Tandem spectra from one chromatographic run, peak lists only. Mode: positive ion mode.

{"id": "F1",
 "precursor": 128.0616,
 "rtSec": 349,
 "mz": [128.0619, 82.0648, 100.0755, 113.8828],
 "intensity": [100, 33, 8, 5]}

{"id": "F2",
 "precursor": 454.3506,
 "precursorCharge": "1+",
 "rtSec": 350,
 "mz": [454.3526, 105.0696, 81.0698, 95.0854, 55.0544, 119.0857, 145.1013, 67.0542, 339.2875, 90.0914, 84.9607],
 "intensity": [100, 16, 14, 11, 10, 9, 8, 7, 7, 6, 6]}

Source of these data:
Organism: Mus musculus
Acquired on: Q Exactive
This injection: extract: 70% methanol; genotype: wild type; material: feces
Project: BAAT knockout mouse metabolome
